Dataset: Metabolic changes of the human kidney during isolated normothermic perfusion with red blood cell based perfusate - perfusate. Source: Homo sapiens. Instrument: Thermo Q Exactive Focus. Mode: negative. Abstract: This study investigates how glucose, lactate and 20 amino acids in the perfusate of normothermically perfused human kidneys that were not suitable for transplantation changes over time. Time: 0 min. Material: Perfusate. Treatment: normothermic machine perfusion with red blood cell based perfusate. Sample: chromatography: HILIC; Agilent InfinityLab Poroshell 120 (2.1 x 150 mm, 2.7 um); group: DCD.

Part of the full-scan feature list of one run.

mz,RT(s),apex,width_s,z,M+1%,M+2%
179.056,467,7.7e6,62,1,7,-
143.035,467,5.5e5,59,-,-,-
185.076,469,2.9e6,59,-,-,-
239.077,470,4.9e6,59,-,-,-
246.121,470,3.7e5,61,-,-,-
92.034,471,3.3e5,61,-,-,-
375.141,473,4.5e5,46,-,-,-
167.065,474,3.4e5,57,-,-,-
245.097,475,1.8e6,57,-,-,-
369.120,476,1.4e6,41,-,-,-
368.124,476,3.3e5,41,-,-,-
240.080,478,4.0e5,57,-,-,-
186.100,479,3.3e5,53,-,-,-
361.135,479,3.0e5,35,-,-,-
121.031,480,2.9e5,134,1,9,-
101.024,480,5.8e5,66,-,-,-
113.024,480,5.4e5,61,-,-,-
84.009,482,3.7e5,27,-,-,-
271.103,484,1.3e6,22,-,-,-
167.021,486,4.6e6,12,-,-,-
266.088,486,8.2e5,27,1,10,-
217.048,491,2.0e7,44,1,6,32
244.067,492,1.4e7,41,1,6,-
263.075,494,2.8e5,34,-,-,-
241.093,494,7.6e6,32,1,8,2
363.150,494,6.8e5,24,1,16,4
181.072,495,7.1e7,34,1,7,1
163.061,495,7.2e5,33,1,7,-
203.053,495,2.9e5,45,-,-,-
84.009,496,3.0e5,24,-,-,-
311.117,497,6.9e5,7,1,18,-
227.077,497,6.8e5,20,1,9,-
308.098,497,4.8e5,7,-,-,-
328.124,497,3.3e5,11,-,-,-
146.046,498,1.2e6,10,-,-,-
128.035,498,1.3e7,9,1,6,1
310.114,499,6.3e6,8,-,-,-
371.136,503,9.3e6,28,1,13,-
370.140,503,2.4e6,28,-,-,-
279.089,504,3.2e5,46,1,12,-
171.066,504,7.4e5,10,1,10,-
367.135,505,1.4e6,8,1,13,2
141.067,505,3.2e5,9,1,7,-
185.056,506,5.4e6,11,1,7,1
164.072,506,5.6e5,18,-,-,-
280.997,506,5.1e5,33,-,-,-
103.004,508,4.8e5,16,-,-,-
109.041,509,2.9e5,164,-,-,-
285.045,516,4.3e5,87,-,-,-
130.087,518,1.8e6,26,1,6,-
186.103,522,1.4e6,150,-,-,-
132.868,522,1.3e6,152,-,-,-
134.894,522,1.6e6,2,-,-,-
136.891,522,4.3e5,2,-,-,-
136.863,527,2.8e5,122,-,-,-
123.021,530,4.4e5,30,-,-,-
134.865,531,1.1e6,107,-,-,-
146.046,533,3.0e5,13,-,-,-
310.114,537,3.8e5,12,1,12,-
128.035,538,3.0e6,12,-,-,-
185.057,558,1.4e6,14,1,7,2
180.066,569,3.0e5,15,-,-,-
116.072,571,5.0e5,20,1,6,-
187.097,577,2.8e5,11,1,9,-
146.966,579,1.8e6,90,-,-,-
158.939,579,6.5e5,51,-,-,-
105.019,582,2.8e5,18,-,-,-
127.001,584,6.9e5,55,-,-,-
105.019,588,3.3e5,4,-,-,-
146.046,591,2.3e6,86,-,-,-
172.958,592,4.0e5,106,-,-,-
156.991,593,4.3e5,109,-,-,-
141.017,595,1.3e7,108,-,-,-
231.023,595,3.2e5,33,-,-,-
234.976,595,4.0e5,70,-,-,-
142.020,596,6.1e5,102,-,-,-
235.974,596,2.7e5,65,1,6,-
105.019,600,4.2e5,50,-,-,-
123.021,609,1.1e6,27,-,-,-
179.056,624,3.3e5,48,-,-,-
247.990,626,3.1e5,87,-,-,-
159.077,629,4.8e5,21,-,-,-
187.097,643,4.8e5,12,1,10,-
187.108,643,2.9e5,13,-,-,-
230.039,645,2.7e5,8,-,-,-
165.019,647,3.4e6,85,1,8,1
127.051,647,3.5e5,13,-,-,-
145.062,648,1.3e7,13,1,6,1
103.004,648,3.2e5,39,-,-,-
232.046,649,3.4e5,12,1,9,-
194.906,650,1.4e6,51,-,-,-
194.915,650,3.6e5,5,-,-,-
315.041,651,3.5e5,9,1,13,-
173.009,652,1.2e7,12,1,7,1
129.019,652,3.2e6,12,-,-,-
112.937,652,3.0e5,12,-,-,-
111.009,653,3.8e5,12,-,-,-
356.992,655,7.6e5,9,1,12,4
85.029,655,4.1e5,13,-,-,-
352.996,655,2.2e6,10,1,10,52
369.982,656,2.9e5,11,-,-,-
348.001,657,2.6e7,11,-,-,-
94.990,657,7.8e5,22,-,-,-
173.995,659,1.3e6,11,2,12,-
173.497,659,6.9e5,9,-,-,-
696.010,659,2.9e5,8,-,-,-
347.003,660,1.7e7,11,-,-,-
348.999,660,8.1e6,11,1,11,10
351.997,660,4.7e5,11,-,-,-
172.998,661,3.4e6,11,-,-,-
174.899,661,6.5e5,5,-,-,-
157.091,662,5.8e6,10,-,-,-
156.085,662,6.5e5,10,-,-,-
174.937,662,3.3e5,6,-,-,-
215.067,666,1.7e6,9,1,8,-
391.008,666,6.4e5,15,1,17,-
96.960,667,1.4e6,11,-,-,-
464.991,667,3.6e5,15,1,14,90
128.951,669,3.7e5,5,-,-,-
390.054,670,3.5e5,14,-,-,-
174.899,670,1.3e6,20,1,2,-
133.050,670,5.1e5,29,1,6,-
172.901,670,1.4e6,10,-,-,-
87.009,670,1.2e6,31,-,-,-
313.052,671,1.9e6,5,1,17,10
117.019,671,5.7e5,14,-,-,-
156.023,671,5.7e5,5,2,15,-
164.513,672,2.7e6,6,-,-,-
166.008,672,5.5e5,9,-,-,-
172.901,673,1.3e6,11,1,2,-
121.029,673,5.4e5,91,-,-,-
329.030,673,5.8e7,10,1,11,1
291.083,673,4.6e7,14,1,11,2
329.531,673,7.5e5,7,1,4,7
164.011,673,2.5e7,10,2,11,-
659.066,673,6.5e5,8,1,25,7
307.554,673,4.2e5,8,-,-,-
389.051,674,2.6e6,14,-,-,-
120.038,674,9.5e5,274,-,-,-
616.115,674,6.6e5,10,1,28,-
494.049,674,3.6e5,6,2,40,-
333.022,674,1.2e6,10,-,-,-
351.011,674,7.6e5,11,1,12,-
145.050,674,5.7e5,9,-,-,-
112.985,674,4.6e5,228,-,-,-
128.951,674,4.4e5,9,-,-,-
116.928,682,8.1e5,25,-,-,-
270.062,682,4.7e5,11,1,11,-
288.072,683,2.0e7,11,1,12,2
287.081,683,3.0e5,37,-,-,-
346.099,685,1.0e7,86,1,14,-
286.078,685,4.3e6,54,-,-,-
166.983,686,8.2e5,124,-,-,-
348.095,688,6.8e5,79,-,-,-
94.980,689,1.7e6,66,-,-,-
196.976,689,3.4e5,11,-,-,-
99.006,689,3.2e5,85,-,-,-
289.104,690,5.5e6,9,1,11,-
166.054,690,2.4e6,78,-,-,-
177.040,692,3.0e5,22,-,-,-
175.061,693,7.2e5,13,1,7,-
194.906,693,1.2e6,12,-,-,-
174.947,693,5.3e5,6,-,-,-
366.044,694,6.2e5,9,1,11,8
227.005,694,4.3e5,115,-,-,-
387.081,694,4.1e5,7,1,13,-
78.959,694,3.9e5,6,-,-,-
194.946,694,3.8e5,6,-,-,-
196.895,695,7.9e5,4,-,-,-
180.900,695,5.8e5,5,-,-,-
96.969,695,5.7e6,12,-,-,-
78.959,696,4.7e5,2,-,-,-
234.923,696,3.2e5,3,-,-,-
78.959,697,5.5e5,1,-,-,-
78.958,698,6.3e5,1,-,-,-
174.892,699,6.9e5,1,-,-,-
235.973,699,3.6e5,6,-,-,-
272.924,699,7.4e5,28,-,-,-
462.042,700,3.3e6,28,-,-,-
272.933,700,2.4e6,10,-,-,-
465.068,700,4.2e5,6,1,22,-
88.988,701,2.3e6,12,-,-,-
448.898,701,1.3e6,11,-,-,-
174.893,701,1.7e6,5,-,-,-
78.958,701,1.5e6,2,-,-,-
256.947,702,2.8e5,8,-,-,-
175.016,702,1.7e6,3,-,-,-
291.083,702,6.0e5,15,-,-,-
290.897,702,1.1e6,21,-,-,-
200.953,702,6.9e5,21,-,-,-
175.005,702,3.4e5,4,-,-,-
351.102,702,2.9e5,4,-,-,-
466.863,703,2.9e5,10,-,-,-
638.005,703,1.2e6,20,1,21,-
203.415,703,1.0e6,13,-,-,-
583.974,703,8.8e5,20,-,-,-
406.840,703,9.5e5,16,-,-,-
351.091,704,4.3e5,13,-,-,-
582.803,704,3.3e5,10,-,-,-
138.935,704,4.4e5,10,-,-,-
203.914,704,3.8e5,13,-,-,-
625.855,704,2.8e5,8,-,-,-
191.019,704,2.5e7,18,-,-,-
78.958,704,2.3e6,4,-,-,-
291.895,704,7.6e5,21,-,-,-
713.836,704,3.2e5,3,-,-,-
759.935,704,2.7e5,14,-,-,-
432.903,705,5.0e5,13,-,-,-
731.391,705,5.1e5,13,-,-,-
174.956,705,9.4e8,20,1,1,1
156.946,705,1.4e8,20,-,-,-
158.950,705,1.4e6,18,-,-,-
887.320,705,5.7e5,6,-,-,-
292.893,705,4.0e5,19,-,-,-
350.920,706,3.2e8,16,1,2,2
526.884,706,4.6e7,13,1,4,-
702.846,706,6.4e6,11,-,-,-
192.023,706,1.7e6,17,-,-,-
614.865,706,1.0e6,11,-,-,-
555.343,706,3.1e5,5,-,-,-
801.816,706,2.8e5,7,-,-,-
878.806,706,1.9e6,9,1,14,-
460.860,706,5.2e5,7,-,-,-
966.786,706,4.7e5,9,-,-,-
703.348,706,4.3e5,3,-,-,-
76.979,706,3.3e5,8,-,-,-
157.949,707,1.6e6,18,-,-,-
202.916,707,7.0e5,11,-,-,-
175.019,707,2.3e6,13,-,-,-
790.827,707,1.9e6,9,-,-,-
726.792,707,6.6e5,16,-,-,-
528.888,707,1.6e6,12,-,-,-
407.838,707,9.9e5,14,-,-,-
819.371,707,5.8e5,8,-,-,-
907.350,707,4.5e5,11,-,-,-
799.339,707,4.1e5,8,-,-,-
351.097,708,5.4e5,15,-,-,-
350.749,708,4.4e5,10,-,-,-
643.410,708,3.3e5,6,-,-,-
80.975,708,2.4e6,18,-,-,-
252.934,708,7.3e5,19,-,-,-
256.938,708,1.1e6,13,-,-,-
548.866,708,7.9e5,20,-,-,-
111.009,708,5.0e5,15,-,-,-
408.835,708,4.3e5,14,-,-,-
366.983,709,6.8e5,18,-,-,-
550.829,709,5.9e5,16,-,-,-
284.897,709,5.0e5,10,-,-,-
193.023,709,4.2e5,15,-,-,-
374.866,709,4.1e5,19,-,-,-
791.328,709,3.0e5,9,2,79,-
274.882,709,2.6e6,35,1,12,-
358.905,709,5.4e5,17,-,-,-
583.802,709,3.7e5,12,-,-,-
195.935,709,3.1e5,4,-,-,-
995.328,709,3.0e5,10,-,-,-
394.836,709,2.8e5,8,-,-,-
392.876,709,2.7e6,24,-,-,-
78.958,709,2.2e6,6,-,-,-
372.902,709,1.5e6,26,-,-,-
444.032,709,1.4e6,21,1,17,-
463.044,709,5.3e5,24,-,-,-
975.297,709,3.0e5,10,-,-,-
175.006,709,2.9e5,14,-,-,-
234.923,709,1.7e6,20,-,-,-
703.849,709,5.0e5,8,1,67,-
372.879,709,4.5e5,10,-,-,-
174.897,710,1.3e6,3,-,-,-
464.036,710,6.0e5,23,-,-,-
450.875,710,4.3e5,7,-,-,-
426.020,710,3.6e5,8,-,-,-
351.101,710,3.3e5,3,-,-,-
332.910,712,3.9e5,22,-,-,-
78.958,713,1.8e6,10,-,-,-
94.980,713,4.7e5,4,-,-,-
174.907,713,2.8e5,13,-,-,-
73.029,715,7.3e5,7,-,-,-
174.893,715,1.4e6,2,-,-,-
80.975,715,1.3e6,5,-,-,-
129.019,716,3.2e5,16,-,-,-
78.959,719,1.1e6,7,-,-,-
88.988,721,6.7e5,1,-,-,-
174.893,721,8.3e5,2,-,-,-
78.958,722,9.9e5,7,-,-,-
88.988,723,6.6e5,7,-,-,-
78.959,723,6.2e5,2,-,-,-
129.019,723,3.2e5,25,-,-,-
174.897,723,4.1e5,2,-,-,-
305.875,724,4.0e5,15,2,36,-
78.958,725,4.8e5,2,-,-,-
175.018,726,7.9e5,11,-,-,-
87.009,726,5.2e5,4,1,5,-
78.958,726,8.1e5,3,-,-,-
564.840,727,1.6e6,15,-,-,-
115.007,727,3.2e5,8,-,-,-
175.017,728,6.6e5,3,-,-,-
78.958,728,7.4e5,5,-,-,-
88.988,729,5.8e5,13,-,-,-
115.007,729,2.9e5,3,-,-,-
388.876,730,7.1e6,17,-,-,-
390.873,730,4.7e5,17,-,-,-
115.007,733,2.8e5,2,-,-,-
174.894,733,6.4e5,8,-,-,-
426.832,733,1.8e6,14,-,-,-
78.958,733,6.8e5,7,-,-,-
212.912,734,2.2e7,18,-,-,-
272.933,734,3.8e6,18,-,-,-
308.900,734,1.1e6,16,-,-,-
602.796,734,4.5e5,14,-,-,-
464.788,734,4.5e5,11,-,-,-
214.910,734,1.5e6,17,-,-,-
312.887,734,5.0e5,13,-,-,-
192.957,735,3.5e5,14,-,-,-
156.990,735,3.9e7,18,1,4,7
254.968,735,5.2e5,13,-,-,-
115.007,735,3.1e5,6,-,-,-
87.009,736,5.6e5,7,-,-,-
142.975,736,5.0e5,16,-,-,-
175.021,736,3.0e5,2,-,-,-
310.889,737,3.7e6,14,-,-,-
137.996,737,1.0e6,16,-,-,-
158.970,737,9.7e5,15,-,-,-
444.076,737,5.5e5,15,1,18,-
499.998,737,4.1e5,16,-,-,-
114.980,737,3.7e5,16,-,-,-
78.959,738,4.5e5,4,-,-,-
87.009,738,5.7e5,3,-,-,-
115.007,740,2.8e5,4,-,-,-
174.895,740,4.8e5,5,-,-,-
111.009,740,2.8e5,11,1,8,-
291.083,741,1.2e6,4,1,12,-
78.958,741,6.6e5,11,-,-,-
448.814,742,4.6e5,5,-,-,-
392.892,742,3.0e5,6,-,-,-
234.894,742,3.0e5,7,-,-,-
165.019,742,1.9e6,12,1,9,-
410.858,742,1.7e6,7,1,3,7
133.014,742,4.6e5,6,-,-,-
175.019,742,4.3e5,8,-,-,-
121.029,742,4.1e5,23,-,-,-
548.866,742,3.8e5,7,-,-,-
294.915,742,5.5e6,8,1,3,-
175.060,742,8.0e5,5,1,8,-
147.030,742,3.8e5,7,-,-,-
296.913,744,3.4e5,8,-,-,-
274.887,744,2.9e5,7,-,-,-
115.007,744,2.7e5,2,-,-,-
372.902,745,4.9e6,14,-,-,-
238.994,745,1.8e6,9,-,-,-
432.840,745,9.7e5,7,-,-,-
196.983,745,7.5e5,9,-,-,-
376.918,745,1.0e6,9,1,7,-
316.897,745,7.7e5,9,-,-,-
262.955,745,6.8e5,9,-,-,-
484.024,745,3.7e5,16,-,-,-
220.944,745,3.0e5,8,-,-,-
278.986,746,8.1e5,10,-,-,-
120.038,746,9.1e5,30,-,-,-
394.884,746,3.8e6,31,1,3,-
514.844,746,3.9e5,6,-,-,-
344.958,746,3.3e5,10,-,-,-
174.895,746,3.2e5,4,-,-,-
256.960,747,9.5e6,35,-,-,-
458.922,747,4.5e5,9,-,-,-
360.989,747,4.6e5,10,-,-,-
398.900,747,4.0e5,9,-,-,-
78.958,747,5.5e5,6,-,-,-
140.971,748,5.4e5,2,-,-,-
141.062,748,7.0e5,4,-,-,-
196.938,748,4.6e7,35,1,1,-
320.997,748,1.2e6,11,1,10,8
416.866,749,2.8e6,25,-,-,-
141.061,749,8.4e5,2,-,-,-
140.971,749,6.5e5,3,-,-,-
403.000,749,5.3e5,11,-,-,-
198.943,750,5.6e5,33,-,-,-
155.032,750,3.7e5,22,-,-,-
141.062,751,8.9e5,3,-,-,-
340.916,751,6.3e5,23,-,-,-
121.031,751,4.2e5,249,-,-,-
115.007,751,2.9e5,11,-,-,-
428.103,751,1.3e6,31,1,18,-
498.869,751,1.1e6,21,-,-,-
307.027,751,3.2e5,14,-,-,-
257.963,751,3.1e5,34,-,-,-
384.905,751,2.9e5,19,-,-,-
278.941,752,2.5e7,26,-,-,-
209.004,752,5.0e5,21,-,-,-
225.024,752,4.5e5,18,-,-,-
450.085,753,7.2e5,26,-,-,-
280.946,753,4.8e5,23,-,-,-
78.958,753,4.7e5,10,-,-,-
264.016,753,4.6e5,18,-,-,-
264.926,753,3.9e5,25,-,-,-
520.851,753,3.5e5,18,-,-,-
117.929,753,3.3e5,16,-,-,-
87.009,753,7.8e5,468,-,-,-
291.007,753,3.7e5,16,-,-,-
223.020,753,3.9e7,20,1,7,-
300.923,753,3.8e6,24,-,-,-
